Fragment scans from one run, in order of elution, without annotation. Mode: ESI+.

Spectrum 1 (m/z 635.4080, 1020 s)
{618.406, 100}, {484.361, 49}, {471.293, 34}, {565.362, 30}, {296.140, 25}, {617.437, 24}, {487.274, 23}, {340.189, 21}, {441.301, 19}, {535.348, 18}, {559.375, 17}, {544.380, 16}, {427.271, 14}, {396.274, 14}, {239.086, 13}, {572.341, 10}, {303.180, 10}, {310.169, 10}

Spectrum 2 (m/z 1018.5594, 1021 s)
{1001.620, 100}, {1000.560, 43}, {777.489, 40}, {833.600, 34}, {493.364, 26}, {549.334, 22}, {728.552, 15}, {776.681, 15}, {983.551, 10}, {955.861, 9}, {988.859, 8}, {810.012, 8}, {982.603, 8}, {980.266, 8}, {972.551, 8}, {882.177, 7}, {898.358, 7}, {929.680, 7}

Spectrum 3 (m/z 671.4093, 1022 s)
{615.366, 100}, {653.429, 82}, {635.480, 79}, {633.384, 79}, {654.320, 66}, {379.252, 22}, {641.369, 15}, {259.199, 14}, {340.304, 14}, {601.434, 14}, {565.507, 11}, {461.380, 9}, {636.506, 9}, {237.077, 9}, {634.474, 8}, {611.443, 7}, {341.350, 7}, {314.342, 7}

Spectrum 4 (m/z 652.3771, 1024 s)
{509.184, 100}, {635.344, 90}, {291.168, 55}, {283.026, 49}, {150.945, 42}, {335.198, 38}, {327.048, 21}, {209.047, 15}, {247.148, 10}, {238.976, 10}, {165.032, 9}, {194.959, 8}, {184.002, 7}, {253.058, 7}, {235.045, 6}, {317.197, 6}, {371.071, 6}, {634.496, 5}

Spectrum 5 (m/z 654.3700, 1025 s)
{511.216, 100}, {637.356, 96}, {291.192, 61}, {636.383, 48}, {285.038, 46}, {335.213, 43}, {510.238, 34}, {152.955, 34}, {597.346, 33}, {598.346, 25}, {150.959, 19}, {209.058, 19}, {329.100, 19}, {292.200, 18}, {233.113, 17}, {518.317, 16}, {283.025, 16}, {336.235, 14}

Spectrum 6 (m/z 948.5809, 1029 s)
{913.571, 100}, {513.313, 24}, {713.472, 22}, {673.382, 17}, {473.258, 15}, {313.185, 13}, {931.487, 13}, {273.123, 7}, {601.331, 6}, {801.425, 4}, {401.175, 3}, {255.067, 2}, {841.478, 2}, {455.321, 1}, {914.709, 1}, {655.429, 1}

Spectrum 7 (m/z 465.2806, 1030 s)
{437.268, 100}, {447.298, 22}, {353.190, 12}, {391.253, 7}, {409.201, 7}, {419.254, 6}, {237.086, 5}, {184.008, 4}, {255.074, 4}, {363.165, 3}, {193.079, 3}, {167.089, 3}, {448.324, 2}, {429.317, 2}, {395.186, 2}, {111.043, 1}, {283.119, 1}, {195.042, 1}

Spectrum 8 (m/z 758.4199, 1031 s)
{741.424, 100}, {493.247, 93}, {740.558, 17}, {573.302, 10}, {529.449, 5}, {289.114, 5}, {184.046, 4}, {339.942, 4}, {723.572, 3}, {503.192, 2}, {722.789, 2}, {685.368, 2}, {711.499, 2}, {494.209, 2}, {712.378, 2}, {604.598, 2}, {742.837, 2}, {617.474, 2}

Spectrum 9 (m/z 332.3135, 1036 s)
{332.309, 100}, {122.053, 95}, {314.286, 27}, {284.283, 23}, {74.079, 5}, {86.099, 4}, {118.007, 3}, {315.338, 2}, {275.950, 1}, {136.097, 1}

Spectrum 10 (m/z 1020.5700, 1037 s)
{779.383, 100}, {835.566, 76}, {1003.587, 46}, {778.455, 45}, {494.319, 34}, {550.303, 26}, {834.413, 25}, {495.294, 21}, {493.314, 20}, {1002.634, 19}, {551.378, 18}, {777.403, 16}, {549.358, 12}, {265.075, 8}, {795.487, 5}, {855.356, 4}, {586.844, 3}, {873.366, 3}

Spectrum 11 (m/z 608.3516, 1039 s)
{465.149, 100}, {591.338, 44}, {283.036, 28}, {291.156, 23}, {150.929, 20}, {335.194, 11}, {209.033, 8}, {165.012, 8}, {253.053, 6}, {327.017, 6}, {194.984, 6}, {590.526, 6}, {239.003, 5}, {247.144, 3}, {235.057, 3}, {371.030, 3}, {184.024, 2}, {297.027, 2}

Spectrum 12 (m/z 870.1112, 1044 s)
{496.038, 100}, {853.223, 25}, {339.944, 16}, {514.033, 7}, {852.517, 5}, {468.140, 1}, {851.637, 1}, {569.315, 1}

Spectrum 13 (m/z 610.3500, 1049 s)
{467.183, 100}, {593.333, 48}, {466.189, 30}, {291.177, 29}, {285.049, 29}, {152.968, 21}, {592.351, 19}, {335.229, 12}, {465.175, 11}, {165.037, 11}, {209.048, 10}, {283.032, 8}, {292.184, 8}, {150.956, 8}, {253.074, 7}, {329.082, 7}, {284.047, 6}, {196.983, 4}

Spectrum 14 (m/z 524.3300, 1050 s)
{184.006, 100}, {505.331, 39}, {506.307, 13}, {184.983, 11}, {185.995, 2}, {124.918, 1}, {233.063, 1}

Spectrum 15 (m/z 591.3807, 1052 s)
{440.326, 100}, {427.298, 53}, {515.347, 50}, {574.400, 50}, {296.172, 49}, {485.356, 28}, {528.346, 23}, {239.129, 19}, {500.368, 18}, {383.279, 17}, {457.280, 17}, {334.159, 16}, {573.386, 13}, {252.152, 11}, {484.385, 10}, {443.256, 10}, {396.278, 9}, {283.150, 9}

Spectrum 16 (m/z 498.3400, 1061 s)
{184.072, 100}, {104.106, 51}, {185.076, 38}, {186.076, 31}, {105.109, 15}, {498.334, 15}, {480.332, 12}, {442.214, 2}, {315.277, 2}, {258.105, 1}, {106.110, 1}, {441.212, 1}

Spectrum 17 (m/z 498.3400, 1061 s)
{479.367, 100}, {480.323, 57}, {184.029, 29}, {185.025, 11}, {104.095, 7}, {480.942, 4}, {186.029, 4}, {478.382, 3}, {105.092, 2}, {498.334, 2}, {441.239, 2}, {442.210, 1}

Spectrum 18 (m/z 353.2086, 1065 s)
{297.105, 100}, {335.225, 63}, {336.240, 23}, {315.186, 15}, {227.035, 14}, {283.098, 13}, {269.110, 12}, {325.185, 10}, {241.025, 9}, {317.194, 6}, {311.182, 6}, {291.174, 5}, {307.164, 5}, {309.257, 4}, {296.178, 4}, {293.235, 4}, {213.022, 4}, {261.161, 4}

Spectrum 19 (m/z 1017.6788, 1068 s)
{184.072, 100}, {496.336, 18}, {104.106, 17}, {478.325, 5}, {522.352, 4}, {504.338, 1}

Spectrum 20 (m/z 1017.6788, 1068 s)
{522.357, 100}, {496.334, 92}, {625.463, 42}, {478.315, 16}, {504.340, 10}, {510.373, 8}, {679.438, 6}, {536.411, 5}, {958.712, 2}, {999.742, 1}, {523.471, 1}

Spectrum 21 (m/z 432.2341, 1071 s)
{415.216, 100}, {414.252, 38}, {416.059, 15}, {361.294, 15}, {320.893, 13}, {413.435, 11}, {316.338, 10}, {376.205, 10}, {322.901, 9}, {377.134, 7}, {362.310, 7}, {397.301, 6}, {344.114, 5}, {288.360, 5}, {184.112, 5}, {332.266, 5}, {129.094, 5}, {164.963, 5}

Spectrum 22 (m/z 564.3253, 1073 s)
{421.153, 100}, {547.287, 23}, {150.955, 13}, {283.061, 10}, {209.075, 8}, {291.204, 5}, {335.224, 5}, {165.056, 3}, {327.086, 3}, {239.027, 3}, {297.090, 2}, {195.002, 2}, {546.475, 2}, {253.091, 2}, {420.161, 1}

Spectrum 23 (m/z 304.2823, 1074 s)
{304.280, 100}, {256.262, 14}, {122.080, 10}, {212.236, 5}, {91.054, 2}, {286.272, 2}, {118.085, 1}

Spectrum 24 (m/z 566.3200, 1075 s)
{153.011, 100}, {121.064, 46}, {247.204, 22}, {165.090, 19}, {151.015, 13}, {291.230, 10}, {147.079, 8}, {152.018, 5}, {209.115, 4}, {93.069, 3}, {153.045, 3}, {163.111, 2}, {122.067, 2}, {197.038, 2}, {109.023, 2}, {149.095, 2}, {133.085, 2}, {201.110, 2}

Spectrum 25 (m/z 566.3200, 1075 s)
{423.142, 100}, {549.288, 27}, {152.949, 12}, {285.041, 9}, {209.054, 7}, {422.157, 7}, {291.190, 5}, {335.239, 5}, {428.417, 4}, {329.065, 3}, {165.020, 3}, {548.473, 3}, {241.002, 2}, {328.305, 2}, {421.173, 2}, {297.133, 2}, {253.059, 2}, {196.976, 1}

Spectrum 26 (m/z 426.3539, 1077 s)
{426.349, 100}, {367.288, 63}, {352.208, 56}, {351.209, 20}, {265.215, 17}, {283.175, 16}, {297.177, 12}, {269.155, 11}, {408.296, 11}, {311.214, 11}, {409.278, 9}, {255.145, 8}, {247.216, 8}, {390.265, 7}, {370.209, 7}, {380.204, 6}, {241.103, 5}, {325.231, 4}

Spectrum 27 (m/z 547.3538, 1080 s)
{471.335, 100}, {441.306, 77}, {530.346, 49}, {396.278, 41}, {484.287, 31}, {383.221, 30}, {378.200, 26}, {424.261, 18}, {413.223, 16}, {399.213, 12}, {427.227, 12}, {366.241, 11}, {339.214, 10}, {352.220, 8}, {290.139, 8}, {456.314, 8}, {440.301, 8}, {371.223, 8}

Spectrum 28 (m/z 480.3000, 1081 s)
{339.270, 100}, {462.289, 14}, {480.293, 5}, {420.250, 5}, {463.292, 1}, {421.249, 1}, {419.254, 1}

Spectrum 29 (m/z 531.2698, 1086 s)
{389.342, 100}, {390.302, 77}, {513.372, 54}, {411.204, 38}, {387.237, 33}, {235.152, 27}, {307.122, 27}, {397.200, 20}, {514.375, 17}, {119.054, 13}, {373.218, 13}, {243.100, 12}, {512.369, 12}, {133.053, 12}, {388.276, 8}, {279.133, 7}, {291.235, 5}, {335.250, 5}

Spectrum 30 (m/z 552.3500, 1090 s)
{184.010, 100}, {509.250, 81}, {184.996, 44}, {185.996, 27}, {534.280, 9}, {411.279, 8}, {163.944, 4}, {429.276, 4}, {506.344, 2}, {535.338, 2}, {124.960, 1}, {491.217, 1}

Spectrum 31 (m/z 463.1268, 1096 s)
{445.251, 100}, {389.128, 73}, {407.169, 69}, {196.954, 58}, {435.271, 48}, {420.221, 38}, {431.339, 38}, {417.255, 32}, {427.275, 30}, {444.251, 25}, {446.167, 23}, {419.217, 18}, {381.154, 17}, {406.208, 17}, {375.219, 10}, {393.263, 10}, {454.840, 9}, {308.301, 9}

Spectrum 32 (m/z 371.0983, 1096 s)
{315.157, 100}, {285.007, 51}, {287.162, 30}, {355.067, 20}, {91.057, 6}, {106.085, 5}, {268.976, 4}, {266.997, 3}, {268.261, 3}, {299.059, 3}, {107.089, 2}, {281.049, 2}, {343.223, 2}, {325.213, 2}, {309.268, 1}, {149.044, 1}, {353.212, 1}, {339.034, 1}

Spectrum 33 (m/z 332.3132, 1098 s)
{332.309, 100}, {284.289, 30}, {314.294, 18}, {122.048, 16}, {136.078, 1}, {74.056, 1}, {313.331, 1}, {288.334, 1}, {270.329, 1}, {315.288, 1}, {285.291, 1}, {118.040, 1}, {252.286, 1}

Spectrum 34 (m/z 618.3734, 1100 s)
{601.373, 100}, {531.277, 23}, {600.487, 21}, {573.448, 7}, {583.448, 6}, {602.046, 5}, {599.701, 4}, {475.233, 4}, {492.409, 4}, {582.458, 4}, {574.385, 4}, {364.254, 4}, {335.200, 4}, {382.239, 4}, {609.266, 4}, {609.867, 3}, {529.291, 3}, {557.540, 3}

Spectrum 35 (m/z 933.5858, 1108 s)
{480.293, 100}, {915.555, 70}, {673.536, 53}, {339.342, 51}, {799.407, 47}, {454.318, 45}, {800.406, 23}, {436.363, 16}, {665.340, 16}, {916.587, 13}, {313.336, 12}, {893.361, 9}, {889.628, 8}, {897.455, 8}, {887.369, 8}, {792.861, 7}, {871.555, 7}, {655.563, 5}

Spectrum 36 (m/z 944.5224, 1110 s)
{927.575, 100}, {926.495, 77}, {549.404, 60}, {833.494, 49}, {703.514, 41}, {909.791, 24}, {793.433, 23}, {761.554, 18}, {419.208, 18}, {898.532, 17}, {777.619, 16}, {678.516, 15}, {660.527, 15}, {888.400, 14}, {702.588, 14}, {832.495, 13}, {765.696, 13}, {569.423, 13}

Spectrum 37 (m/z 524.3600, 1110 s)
{505.347, 100}, {506.328, 64}, {184.015, 32}, {185.017, 9}, {380.094, 3}, {186.018, 3}, {504.368, 3}, {507.429, 2}, {381.092, 2}, {481.231, 2}, {463.192, 2}, {379.093, 1}

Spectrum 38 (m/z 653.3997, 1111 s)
{635.400, 100}, {391.145, 78}, {597.342, 62}, {636.410, 42}, {335.136, 38}, {184.061, 25}, {377.233, 22}, {493.390, 19}, {259.157, 17}, {637.252, 14}, {623.488, 11}, {541.371, 11}, {530.448, 9}, {529.422, 9}, {598.337, 8}, {618.456, 8}, {233.216, 7}, {522.455, 7}

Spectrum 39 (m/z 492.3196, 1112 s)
{184.072, 100}, {380.168, 57}, {436.226, 46}, {418.220, 36}, {386.316, 32}, {104.107, 32}, {433.261, 31}, {429.305, 26}, {317.171, 26}, {379.163, 23}, {296.937, 22}, {362.162, 22}, {240.096, 21}, {341.747, 20}, {264.991, 19}, {427.752, 19}, {358.183, 18}, {459.255, 18}

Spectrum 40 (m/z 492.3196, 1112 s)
{475.298, 100}, {436.235, 27}, {474.276, 21}, {435.291, 5}, {447.344, 4}, {476.062, 4}, {419.300, 4}, {429.333, 3}, {456.371, 3}, {184.083, 3}, {449.162, 3}, {483.219, 3}, {457.273, 3}, {317.124, 3}, {300.307, 3}, {421.320, 3}, {483.903, 2}, {422.288, 2}

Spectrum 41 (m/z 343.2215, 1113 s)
{325.197, 100}, {315.184, 83}, {240.190, 49}, {287.130, 46}, {307.271, 19}, {297.167, 10}, {269.215, 8}, {324.298, 8}, {259.130, 8}, {326.990, 8}, {301.199, 8}, {286.202, 7}, {326.332, 7}, {299.255, 7}, {283.286, 7}, {233.156, 6}, {285.219, 6}, {261.051, 5}

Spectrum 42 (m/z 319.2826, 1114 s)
{151.062, 100}, {301.215, 29}, {257.199, 21}, {133.022, 19}, {89.064, 15}, {249.139, 6}, {263.161, 3}, {221.142, 3}, {109.092, 3}, {107.094, 2}, {291.261, 2}, {123.089, 2}, {301.862, 2}, {273.295, 2}, {261.227, 2}, {207.139, 2}, {235.227, 2}, {135.073, 2}

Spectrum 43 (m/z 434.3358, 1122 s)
{434.331, 100}, {333.213, 12}, {363.240, 8}, {184.012, 7}, {334.208, 5}, {416.271, 4}, {124.941, 4}, {364.222, 3}, {415.328, 2}, {346.213, 2}, {417.200, 2}, {345.295, 1}, {403.275, 1}, {402.237, 1}, {425.166, 1}, {378.164, 1}, {404.292, 1}, {365.112, 1}

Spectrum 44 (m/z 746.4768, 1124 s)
{617.328, 100}, {711.441, 61}, {655.387, 58}, {599.322, 48}, {673.409, 34}, {729.495, 23}, {728.378, 13}, {672.782, 6}, {561.240, 5}, {605.610, 5}, {184.008, 4}, {730.887, 4}, {291.244, 3}, {685.588, 3}, {599.937, 2}, {491.288, 2}, {543.297, 2}, {272.308, 2}

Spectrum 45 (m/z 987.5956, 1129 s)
{480.292, 100}, {508.264, 63}, {367.281, 47}, {462.280, 18}, {339.247, 17}, {969.531, 5}, {970.622, 2}, {419.299, 1}, {727.727, 1}

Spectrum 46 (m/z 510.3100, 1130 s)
{369.243, 100}, {184.000, 74}, {492.322, 61}, {368.262, 33}, {367.257, 24}, {184.999, 5}, {493.260, 5}, {510.308, 2}, {370.081, 2}, {491.329, 1}, {247.107, 1}, {473.303, 1}

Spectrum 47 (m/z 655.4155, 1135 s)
{637.432, 100}, {599.277, 21}, {259.124, 13}, {581.396, 9}, {638.463, 3}, {184.085, 3}, {298.349, 2}, {600.245, 2}, {597.112, 1}, {341.298, 1}, {379.320, 1}

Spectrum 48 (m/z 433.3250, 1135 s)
{333.229, 100}, {363.238, 72}, {433.323, 52}, {415.308, 32}, {403.320, 20}, {334.210, 3}, {364.197, 3}, {184.057, 3}, {345.211, 3}, {377.189, 3}, {416.248, 2}, {320.927, 2}, {397.244, 1}, {124.971, 1}, {401.317, 1}, {387.375, 1}, {417.097, 1}, {322.961, 1}

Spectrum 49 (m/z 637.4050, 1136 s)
{259.137, 100}, {581.357, 17}, {203.075, 9}, {260.125, 5}, {188.038, 3}, {379.231, 2}, {619.435, 1}, {419.233, 1}, {219.142, 1}, {582.384, 1}, {620.417, 1}

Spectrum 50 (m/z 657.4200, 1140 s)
{639.297, 100}, {640.159, 43}, {657.416, 21}, {601.403, 17}, {627.508, 11}, {341.268, 9}, {611.364, 8}, {597.705, 8}, {622.498, 6}, {260.136, 6}, {583.390, 5}, {648.271, 4}, {598.763, 4}, {621.540, 4}, {357.098, 4}, {516.518, 4}, {299.284, 3}, {649.187, 3}

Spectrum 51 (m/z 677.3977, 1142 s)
{660.460, 100}, {617.438, 69}, {183.991, 10}, {659.486, 10}, {377.286, 4}, {647.505, 3}, {604.369, 3}, {399.116, 3}

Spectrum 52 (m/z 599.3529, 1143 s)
{581.376, 100}, {582.226, 88}, {259.094, 35}, {543.321, 20}, {590.543, 18}, {313.311, 15}, {339.242, 9}, {563.317, 8}, {553.364, 8}, {184.036, 6}, {487.270, 6}, {525.395, 5}, {526.289, 4}, {554.542, 4}, {457.377, 4}, {480.279, 4}, {470.297, 4}, {393.205, 4}

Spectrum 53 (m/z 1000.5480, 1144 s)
{549.278, 100}, {982.615, 67}, {741.493, 63}, {833.521, 56}, {759.478, 53}, {965.632, 43}, {740.755, 34}, {983.650, 21}, {793.411, 18}, {619.597, 18}, {475.196, 13}, {457.218, 12}, {758.728, 11}, {569.346, 10}, {265.201, 10}, {964.615, 10}, {775.713, 8}, {340.173, 6}

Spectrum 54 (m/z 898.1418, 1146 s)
{524.106, 100}, {339.962, 12}, {542.084, 10}, {881.254, 10}, {880.588, 4}, {496.070, 3}, {837.645, 1}, {838.593, 1}

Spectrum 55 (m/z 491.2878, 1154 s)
{435.187, 100}, {473.268, 71}, {221.080, 37}, {239.110, 27}, {417.206, 25}, {455.262, 18}, {193.103, 16}, {447.266, 15}, {183.040, 10}, {391.232, 4}, {389.222, 3}, {399.184, 3}, {197.060, 2}, {463.275, 2}, {421.341, 2}, {407.208, 2}, {474.321, 2}, {165.052, 2}

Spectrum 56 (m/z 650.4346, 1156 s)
{184.001, 100}, {633.457, 33}, {307.213, 12}, {632.533, 5}, {184.943, 3}, {509.446, 2}, {259.159, 1}, {615.315, 1}

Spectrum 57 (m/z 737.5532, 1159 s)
{720.548, 100}, {719.530, 73}, {263.287, 15}, {728.718, 14}, {701.595, 13}, {618.440, 12}, {471.230, 12}, {608.243, 11}, {596.402, 10}, {702.536, 10}, {495.395, 9}, {336.266, 9}, {646.340, 8}, {552.570, 8}, {397.331, 8}, {663.689, 8}, {639.461, 8}, {677.460, 7}

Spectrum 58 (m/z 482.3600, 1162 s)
{104.090, 100}, {464.356, 9}, {465.356, 9}, {183.999, 4}, {240.059, 3}, {181.083, 3}, {423.301, 2}, {341.333, 2}, {241.068, 2}, {105.055, 1}, {405.346, 1}, {125.022, 1}

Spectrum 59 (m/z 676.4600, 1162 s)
{603.375, 100}, {659.271, 95}, {547.302, 54}, {546.277, 46}, {602.442, 35}, {184.009, 28}, {641.435, 24}, {564.329, 15}, {585.385, 12}, {545.266, 11}, {601.731, 8}, {563.298, 4}, {620.371, 3}, {584.474, 3}, {660.153, 2}, {529.315, 2}, {528.409, 2}, {477.263, 2}

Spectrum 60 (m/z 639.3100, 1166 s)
{583.245, 100}, {219.173, 95}, {582.242, 63}, {527.182, 49}, {526.180, 44}, {583.358, 27}, {527.296, 17}, {394.087, 13}, {393.083, 10}, {337.021, 9}, {525.178, 9}, {639.309, 9}, {395.089, 7}, {470.117, 7}, {338.025, 7}, {581.241, 6}, {471.119, 6}, {259.167, 5}

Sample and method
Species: Homo sapiens
MS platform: LTQ Orbitrap Velos
Preparation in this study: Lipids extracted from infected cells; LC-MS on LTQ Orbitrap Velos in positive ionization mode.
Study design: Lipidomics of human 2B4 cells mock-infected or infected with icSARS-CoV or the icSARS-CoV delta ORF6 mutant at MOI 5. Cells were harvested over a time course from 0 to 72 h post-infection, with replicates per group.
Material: cells
Treatment: mock infection
Dose: MOI 5
Time: 72 h post-infection
Method: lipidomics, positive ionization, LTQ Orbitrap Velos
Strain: 2B4
Study: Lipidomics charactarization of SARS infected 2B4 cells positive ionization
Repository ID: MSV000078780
